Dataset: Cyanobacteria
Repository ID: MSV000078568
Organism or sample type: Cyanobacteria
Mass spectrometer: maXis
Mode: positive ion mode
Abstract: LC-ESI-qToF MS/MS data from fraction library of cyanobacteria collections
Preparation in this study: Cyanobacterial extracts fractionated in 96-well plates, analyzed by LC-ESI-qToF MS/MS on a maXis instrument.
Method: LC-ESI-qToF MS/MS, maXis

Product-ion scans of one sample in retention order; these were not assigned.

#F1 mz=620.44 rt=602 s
mz_array = [55.26, 62.98, 111.59, 146.12, 147.12, 226.96, 329.25, 352.90, 356.24, 362.93, 405.25, 406.27, 431.27, 466.32, 485.90, 508.35, 550.60, 555.37, 584.35, 617.36, 617.42, 620.40]
intensity_array = [7, 8, 10, 22, 9, 12, 10, 7, 7, 10, 14, 10, 12, 7, 7, 7, 7, 7, 9, 9, 12, 100]

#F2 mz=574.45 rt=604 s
mz_array = [108.08, 144.08, 165.01, 185.12, 210.62, 214.16, 226.95, 231.19, 235.13, 310.19, 320.88, 354.23, 354.79, 371.17, 372.17, 447.61, 448.26, 481.78, 505.31, 572.56, 574.22, 574.41]
intensity_array = [8, 11, 7, 10, 8, 12, 7, 8, 14, 9, 8, 10, 8, 7, 11, 8, 8, 9, 9, 5, 7, 100]

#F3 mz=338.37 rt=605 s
mz_array = [59.11, 111.09, 122.10, 139.12, 142.12, 149.13, 153.56, 163.91, 170.15, 171.17, 192.18, 212.20, 237.26, 240.33, 254.24, 254.92, 261.26, 303.30, 321.31, 338.15, 338.29, 338.34]
intensity_array = [9, 7, 6, 8, 6, 19, 8, 6, 7, 6, 7, 7, 6, 8, 6, 13, 6, 16, 23, 6, 6, 100]

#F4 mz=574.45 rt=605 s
mz_array = [140.19, 158.01, 160.07, 216.14, 223.15, 298.98, 306.89, 326.18, 343.22, 351.80, 361.23, 387.24, 388.25, 401.25, 439.16, 447.90, 448.28, 507.12, 541.67, 551.19, 574.41, 574.48]
intensity_array = [15, 13, 13, 16, 14, 12, 18, 14, 14, 12, 88, 22, 28, 13, 13, 12, 14, 14, 12, 12, 100, 14]

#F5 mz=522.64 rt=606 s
mz_array = [149.73, 158.97, 184.89, 208.21, 216.93, 237.25, 251.06, 253.87, 270.32, 288.94, 320.87, 371.17, 413.28, 420.81, 430.91, 488.34, 508.55, 514.12, 520.58, 522.39, 522.53, 522.60]
intensity_array = [1, 1, 2, 1, 1, 1, 1, 1, 2, 1, 2, 1, 2, 1, 2, 1, 1, 1, 1, 1, 1, 100]

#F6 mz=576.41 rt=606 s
mz_array = [46.57, 184.11, 185.13, 211.10, 240.13, 279.35, 288.93, 289.70, 310.20, 361.24, 362.23, 387.18, 387.25, 413.26, 463.58, 471.35, 507.12, 552.36, 573.39, 573.90, 574.40, 576.37]
intensity_array = [7, 7, 7, 6, 5, 6, 5, 5, 6, 22, 12, 6, 17, 6, 8, 6, 6, 6, 10, 6, 33, 100]

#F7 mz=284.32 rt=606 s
mz_array = [115.05, 128.95, 156.02, 159.20, 211.11, 225.95, 243.88, 260.70, 262.34, 266.11, 266.28, 282.28, 284.25, 284.29, 284.53]
intensity_array = [4, 4, 4, 5, 4, 4, 4, 6, 4, 5, 4, 4, 5, 100, 5]

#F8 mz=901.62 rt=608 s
mz_array = [226.95, 476.26, 503.24, 504.26, 515.25, 531.24, 532.24, 559.24, 560.23, 591.26, 592.26, 593.26, 823.51, 824.52, 825.53, 851.52, 852.52, 870.53, 883.54, 884.54, 885.55, 901.55]
intensity_array = [18, 12, 6, 6, 6, 24, 8, 11, 6, 67, 30, 9, 11, 13, 10, 22, 12, 7, 23, 19, 6, 100]

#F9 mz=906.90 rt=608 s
mz_array = [158.97, 226.95, 362.92, 476.26, 498.90, 504.25, 515.25, 531.24, 532.24, 559.23, 560.23, 591.26, 592.26, 593.26, 824.52, 825.54, 884.52, 885.52, 886.57, 902.54, 903.56, 904.56]
intensity_array = [17, 44, 14, 29, 14, 29, 19, 55, 48, 49, 15, 100, 48, 27, 18, 20, 22, 28, 21, 23, 59, 62]

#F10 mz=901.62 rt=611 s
mz_array = [226.95, 362.93, 504.26, 531.24, 532.24, 541.21, 559.24, 560.24, 560.52, 574.25, 591.26, 592.26, 634.87, 823.52, 825.54, 851.51, 852.52, 883.54, 884.54, 885.55, 886.55, 901.55]
intensity_array = [7, 4, 4, 15, 7, 4, 10, 4, 4, 4, 44, 24, 4, 5, 6, 8, 4, 14, 10, 9, 6, 100]

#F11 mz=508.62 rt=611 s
mz_array = [200.95, 226.95, 254.30, 256.26, 256.30, 257.31, 270.31, 284.30, 285.16, 306.90, 380.43, 395.12, 413.26, 417.87, 437.18, 460.17, 461.16, 506.37, 506.46, 506.57, 508.58, 508.86]
intensity_array = [6, 7, 8, 9, 8, 7, 6, 6, 7, 11, 6, 6, 6, 7, 6, 7, 7, 7, 6, 8, 100, 6]

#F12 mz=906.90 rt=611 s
mz_array = [226.95, 362.92, 477.26, 504.25, 505.25, 515.24, 531.24, 532.24, 545.26, 547.27, 559.23, 560.24, 563.28, 591.26, 592.26, 593.26, 702.86, 852.50, 885.55, 902.55, 903.56, 904.56]
intensity_array = [37, 16, 15, 23, 17, 22, 43, 25, 15, 15, 20, 16, 16, 100, 48, 16, 30, 15, 18, 64, 78, 57]
